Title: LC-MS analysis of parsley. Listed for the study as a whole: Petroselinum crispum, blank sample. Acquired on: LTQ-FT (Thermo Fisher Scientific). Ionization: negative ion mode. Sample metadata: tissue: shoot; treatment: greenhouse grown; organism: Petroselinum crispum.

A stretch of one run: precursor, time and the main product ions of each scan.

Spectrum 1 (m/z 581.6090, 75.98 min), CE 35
169.0450 27
203.1985 8
230.7465 7
270.1368 19
281.1230 100
285.1875 10
293.2884 9
318.9170 61
331.1210 48
381.0221 55
403.3039 8
405.3204 13
422.1165 8
431.1689 27
433.3593 11
446.0078 11
449.1167 23
465.3210 9
480.9272 14
483.2349 10
487.0720 9
488.2422 8
491.4421 8
493.0306 22
501.3439 9
509.8937 7
522.3677 18
524.1505 14
535.3350 55
536.1265 13
537.2841 56
545.2991 17
547.2955 15
561.0851 49
563.2036 93
566.0384 12

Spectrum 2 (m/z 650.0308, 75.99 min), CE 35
298.1980 7
313.1371 28
329.1345 19
356.3812 12
369.6594 8
404.4317 6
421.4761 10
428.4753 14
440.7861 22
473.4261 7
483.2359 8
486.5378 11
497.5320 56
501.5753 6
517.1974 5
528.6030 27
532.9520 9
551.8536 7
560.8918 28
565.5402 25
578.3151 5
582.1318 7
584.1537 5
585.4644 26
587.1486 5
587.8930 34
589.3386 6
591.1529 20
604.0545 39
605.1992 100
606.2603 42
607.0233 7
613.0084 13
619.4933 10
631.2114 35
641.0732 33

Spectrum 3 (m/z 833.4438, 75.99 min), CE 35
236.1088 2
241.1283 2
260.1891 32
261.1925 23
279.1814 3
303.3089 21
304.3609 4
315.1901 2
321.3048 100
322.2296 44
347.0132 7
348.2540 2
391.4092 4
500.1116 2
540.2879 6
553.2659 8
554.4067 6
566.4169 3
583.4902 3
603.9577 3
626.4194 2
787.8179 8
788.5330 3
790.5253 2
798.3869 3
815.8403 34
816.4706 84

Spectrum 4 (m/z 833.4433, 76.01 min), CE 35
249.1301 4
260.1493 28
303.2820 13
321.2186 100
345.1079 2
539.2961 5
540.2584 4
553.4016 3
583.3444 9
601.3428 4
786.9611 4
815.3692 74

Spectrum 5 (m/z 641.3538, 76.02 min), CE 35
211.1782 3
212.1477 2
388.4570 3
448.2668 4
598.2710 2
624.3629 100

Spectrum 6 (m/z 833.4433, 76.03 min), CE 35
250.0543 3
260.1919 34
261.2449 21
303.1755 6
304.3204 6
321.2017 93
322.3432 49
348.2451 3
539.1815 3
540.4857 7
553.6409 4
583.2973 8
584.3063 2
788.3452 7
815.3286 10
816.5225 100

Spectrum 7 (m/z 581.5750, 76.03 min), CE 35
168.8048 13
243.2962 10
258.2831 12
268.9555 12
280.9868 78
287.3099 13
319.2343 17
329.1987 23
331.1024 67
345.1263 15
381.0854 100
383.1151 9
411.1489 19
431.1075 24
453.3731 18
485.2382 12
493.4488 13
494.3575 8
497.3065 13
503.3143 29
510.2441 8
521.3849 13
523.6379 32
534.9933 36
535.8111 8
537.3315 34
538.2088 24
538.8760 20
540.7505 11
545.3551 39
549.1434 13
552.1712 20
553.1070 20
556.1370 12
558.6287 8
563.4585 87

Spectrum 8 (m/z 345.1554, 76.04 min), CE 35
101.0107 8
113.0320 4
128.8989 2
142.9714 2
153.0997 6
159.0374 4
161.0516 68
183.1761 100
213.0508 2
214.9179 3
255.1248 4
257.0622 5
271.1627 8
280.9826 6
283.2859 7
285.1268 8
287.1958 7
290.9419 2
299.0634 4
301.0617 20
303.1308 5
307.1102 3
309.0698 2
311.3207 4
313.3030 4
318.0144 2
322.7054 3
326.1608 5
327.2722 52
328.2915 9
342.8319 3

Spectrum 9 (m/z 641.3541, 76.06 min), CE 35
211.1388 6
212.1930 3
448.2502 2
598.4093 3
624.3741 100

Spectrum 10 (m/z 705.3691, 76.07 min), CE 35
292.8522 7
343.3500 14
357.2737 6
397.3708 7
404.8063 10
429.3881 4
434.9766 5
451.2145 7
454.1763 6
501.3992 9
513.4059 6
545.9397 5
553.4669 16
556.3972 5
563.3199 7
607.0972 12
619.1592 13
621.0241 13
621.8799 3
629.4219 6
632.3587 10
643.2162 17
644.4661 7
645.3068 12
646.3997 8
659.2302 4
660.6235 9
661.3363 100
667.6983 16
669.3890 10
670.2936 10
686.5108 14
687.2527 6

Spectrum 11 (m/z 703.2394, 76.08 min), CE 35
500.5096 3
613.7054 4
617.2525 3
659.2884 100
679.2084 3

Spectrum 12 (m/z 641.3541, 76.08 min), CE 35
343.0815 9
355.3477 2
389.3769 5
406.3228 2
431.3886 2
447.4231 4
545.2520 16
597.3584 2
599.2868 4
625.3401 100

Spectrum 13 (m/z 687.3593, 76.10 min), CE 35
237.1602 18
253.1834 20
280.1263 33
333.1955 6
335.1837 11
405.2211 9
451.2834 13
453.7333 13
477.2157 11
501.1521 10
505.0236 9
524.7097 7
527.3749 7
529.1406 14
536.6483 27
542.9623 24
544.5085 13
545.2231 31
548.2349 8
563.3055 16
564.6509 25
578.9993 12
591.2082 12
599.7516 9
610.7484 8
623.0012 6
627.1218 9
641.2405 100
641.8445 8
642.7559 57
643.3584 7
651.6077 37
667.2256 45
669.1318 19
670.2205 15
680.5104 13

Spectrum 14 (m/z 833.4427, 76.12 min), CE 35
260.2556 23
261.3246 28
262.2032 4
303.1873 10
304.2465 8
305.2090 6
321.2057 59
322.1954 55
323.3083 35
393.3848 2
539.3521 5
540.3196 4
541.3294 5
542.5945 6
567.5709 3
584.4283 4
585.3629 4
602.4207 2
603.4928 4
745.0944 2
774.4654 2
788.8102 2
791.1225 4
816.9496 41
817.6446 100

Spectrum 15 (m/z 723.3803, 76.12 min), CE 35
393.1471 2
397.3229 12
603.6906 2
655.5084 2
677.1223 100
679.1286 5
687.2135 2
700.2831 2

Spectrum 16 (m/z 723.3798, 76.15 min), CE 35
393.3307 2
397.2690 13
676.5798 11
677.3256 100
678.8558 7
705.3549 3

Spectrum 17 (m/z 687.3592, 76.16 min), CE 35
279.1371 25
304.1411 18
344.2833 15
355.0940 12
357.3208 17
397.2156 39
422.2786 14
433.4843 32
436.1143 21
436.9889 12
451.0844 14
456.0190 11
475.3099 22
485.4408 20
516.8295 16
526.2703 10
542.7477 17
562.1451 100
585.3800 23
587.3334 40
601.2018 11
602.5789 52
609.5383 9
623.4792 51
624.2293 12
625.6605 30
627.0974 20
629.2518 19
640.4049 26
641.7399 31
643.1497 88
645.4581 20
653.6204 30
655.4410 54
658.1122 27
667.2449 80

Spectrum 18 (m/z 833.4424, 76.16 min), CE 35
260.1941 21
261.2025 17
262.3091 3
303.2031 14
304.2332 3
321.2665 59
322.3308 48
323.2567 21
347.1340 3
541.2819 3
566.2432 2
585.5108 6
602.6407 2
817.3544 100

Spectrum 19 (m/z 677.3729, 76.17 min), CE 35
211.1544 3
235.1180 10
305.1716 6
397.2604 100
415.2593 35
592.9728 4
623.3568 29
641.2469 15
659.3298 6

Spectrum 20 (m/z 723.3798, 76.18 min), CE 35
363.2727 2
397.2558 8
398.2415 5
426.9309 4
658.7361 3
678.1841 100
679.0668 2
700.4901 2
704.8920 5
706.2018 3

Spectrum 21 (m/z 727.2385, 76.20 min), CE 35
207.0101 3
256.0868 2
294.1521 3
297.2589 3
309.1034 3
327.1293 3
339.3807 3
340.2856 3
341.1627 13
351.3680 3
353.1462 15
355.1548 3
369.2022 3
371.1055 8
395.1818 12
409.1622 4
415.1512 3
417.3714 2
457.4121 6
489.2094 4
501.1921 95
503.2170 9
515.3307 7
519.1789 16
533.3683 10
537.1845 13
551.1563 100
570.4656 2
643.0392 3
662.9567 2
680.1712 8
683.2339 17
709.2376 19

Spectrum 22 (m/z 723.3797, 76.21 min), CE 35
397.1334 10
398.0616 6
415.4550 3
493.1254 2
519.4756 4
561.4272 3
592.0655 2
619.7354 2
627.0428 2
664.4421 3
677.7665 50
678.4142 100
705.1927 4
705.8704 3

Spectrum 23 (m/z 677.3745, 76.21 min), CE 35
235.2238 6
253.1432 3
279.3340 6
287.2356 2
305.1832 6
323.1727 2
397.2252 100
415.2702 37
623.3355 14
641.0928 7

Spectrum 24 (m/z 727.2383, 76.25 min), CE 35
255.1409 3
256.0901 4
279.2925 5
311.3566 4
324.9357 2
339.1201 4
340.2381 3
341.3009 6
353.2192 13
355.3083 5
357.2813 4
371.2745 10
395.2516 12
409.1696 6
415.2191 2
457.0856 10
489.1124 10
501.1451 81
503.3004 5
515.1028 12
519.2723 19
533.2258 14
537.2426 11
551.2537 100
565.2828 4
643.1362 6
663.0212 5
679.6374 8
680.3127 16
683.2441 12
698.2574 3
709.1606 14

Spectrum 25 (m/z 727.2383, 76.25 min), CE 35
265.2227 3
294.1139 4
310.8938 3
339.0007 4
341.1032 10
353.1498 14
354.1277 8
355.1978 6
369.2359 3
371.1471 12
395.2093 17
396.3112 6
457.3816 7
489.4972 5
490.3263 3
501.1747 100
502.2900 31
515.2797 9
516.2305 5
519.2309 18
520.3775 10
533.1893 14
534.3701 7
537.2937 15
538.3726 5
551.1688 62
552.3089 39
611.2320 5
643.4457 5
663.9825 4
667.3062 5
681.0960 3
683.4004 8
684.3780 6
709.3074 14
710.3702 9

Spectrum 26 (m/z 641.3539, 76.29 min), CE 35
211.1881 4
387.3474 4
447.1873 3
597.5052 2
623.3354 100

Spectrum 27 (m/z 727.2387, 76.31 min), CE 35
297.2673 7
310.0884 4
311.1782 8
341.2411 20
353.1074 14
355.1066 5
371.2474 9
371.9658 10
372.9425 6
395.0186 23
396.1835 6
409.1842 6
433.3680 4
442.0099 4
446.9607 10
457.4258 6
472.0158 4
499.4099 4
501.2719 100
502.3124 57
515.3141 10
516.4100 4
519.2829 19
533.2617 8
535.7415 7
537.3336 4
551.2390 53
552.2155 37
668.7426 4
670.4415 6
682.7637 18
684.2428 11
695.5679 7
699.5432 4
709.8740 21
710.5778 6

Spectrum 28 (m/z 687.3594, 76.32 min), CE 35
231.2483 7
279.2160 7
306.3682 7
325.2095 9
391.1298 10
446.2449 13
474.7352 14
481.4374 5
498.4222 28
510.9775 17
524.5037 12
557.4645 23
565.1208 19
575.0943 13
581.0987 100
593.6434 14
604.0322 17
609.2414 6
620.0628 20
624.9028 40
641.6963 26
642.3098 97
644.2931 37
648.0610 61
667.8046 13
669.0400 9
670.2731 13

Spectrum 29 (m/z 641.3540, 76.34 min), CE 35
211.1706 4
387.4500 4
447.2424 2
623.3008 100

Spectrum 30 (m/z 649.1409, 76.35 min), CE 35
502.5497 4
545.6382 4
587.7128 3
589.2563 7
602.5748 3
605.1346 100
605.9257 2
607.3514 3
630.3928 5
631.1200 4
